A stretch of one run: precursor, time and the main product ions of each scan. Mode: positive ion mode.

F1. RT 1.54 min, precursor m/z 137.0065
106.999 100
97.994 61
116.005 44
52.025 10
105.936 8
111.082 7
116.998 7
106.924 7
134.947 7
125.011 7
126.051 7
108.996 6
134.980 6
118.925 6
110.010 6
121.040 6
124.976 6
107.991 5

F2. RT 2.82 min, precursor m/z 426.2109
423.193 100
219.105 88
206.120 83
309.097 72
347.192 72
381.123 72
289.110 71
153.051 70
424.202 64
241.102 63
220.945 61
332.127 58
382.121 57
367.997 56
249.087 55
389.177 55
250.034 53
178.109 52

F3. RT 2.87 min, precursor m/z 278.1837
276.157 100
188.050 20
245.123 11
236.123 10
162.974 7
187.075 7
203.112 6
243.101 6
180.950 6
269.105 6
261.107 6
276.240 5
118.964 5
125.977 5
171.120 5
119.090 5
177.056 5
254.072 5

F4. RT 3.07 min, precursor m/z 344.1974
327.161 100
209.094 99
278.209 87
289.175 87
290.178 87
234.107 77
206.114 75
264.123 75
326.192 72
276.154 68
328.178 66
342.165 63
329.169 60
258.150 52
316.181 49
244.108 48
331.217 48
153.056 47

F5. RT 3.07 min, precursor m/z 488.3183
413.263 100
470.280 59
255.113 57
471.299 48
181.010 45
468.122 44
213.093 39
395.214 39
286.830 38
163.050 37
256.123 37
377.094 37
313.152 36
425.112 36
227.064 35
251.137 35
328.744 35
364.701 35

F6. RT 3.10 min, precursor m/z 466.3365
412.281 100
430.296 94
413.282 41
337.251 40
431.296 38
448.309 27
338.253 20
319.241 19
199.149 15
227.141 14
225.160 13
295.232 11
159.117 11
227.180 10
209.131 10
149.092 10
213.159 9
187.144 9

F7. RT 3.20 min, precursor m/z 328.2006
326.171 100
291.149 24
311.160 22
313.169 21
271.123 19
323.003 19
214.096 19
139.122 18
291.192 18
206.147 17
203.022 17
181.161 16
192.099 16
236.987 16
157.052 16
211.139 16
286.086 16
125.129 15

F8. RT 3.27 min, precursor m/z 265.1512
263.123 100
246.181 50
247.184 40
168.138 36
263.159 33
195.198 31
123.078 30
124.048 29
170.114 29
186.149 27
180.946 26
147.080 25
105.069 25
169.101 24
226.899 23
147.115 23
226.061 22
109.064 21

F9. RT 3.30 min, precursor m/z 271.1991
269.136 100
147.081 37
168.134 34
162.086 33
193.109 32
179.107 31
249.122 31
69.937 30
129.071 30
229.087 30
185.133 29
256.152 29
155.105 28
157.097 28
212.933 28
233.014 28
201.127 27
123.115 27

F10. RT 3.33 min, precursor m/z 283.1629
203.103 100
204.105 66
221.110 32
221.220 24
115.846 23
250.194 23
175.072 22
212.068 22
228.921 22
217.098 21
240.221 20
245.226 20
94.004 20
101.002 20
179.106 19
129.051 19
155.075 19
250.903 18

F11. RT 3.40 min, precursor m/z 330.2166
328.186 100
315.187 13
108.088 8
150.061 8
107.050 7
207.036 7
311.162 7
176.149 7
118.089 7
137.101 7
191.077 7
321.956 7
312.213 7
241.123 6
289.101 6
326.029 6
151.067 6
195.134 6

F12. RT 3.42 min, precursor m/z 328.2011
326.188 100
228.135 60
246.147 47
273.772 46
247.952 40
248.140 38
287.097 38
190.088 37
304.666 37
261.066 36
54.059 35
267.088 35
187.972 34
151.006 33
241.071 33
206.120 32
249.994 31
264.068 31

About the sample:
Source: Cyanobacteria
Acquired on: maXis
Preparation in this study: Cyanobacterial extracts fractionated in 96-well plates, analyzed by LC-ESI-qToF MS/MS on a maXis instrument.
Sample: method: LC-ESI-qToF MS/MS, maXis
Dataset: Cyanobacteria
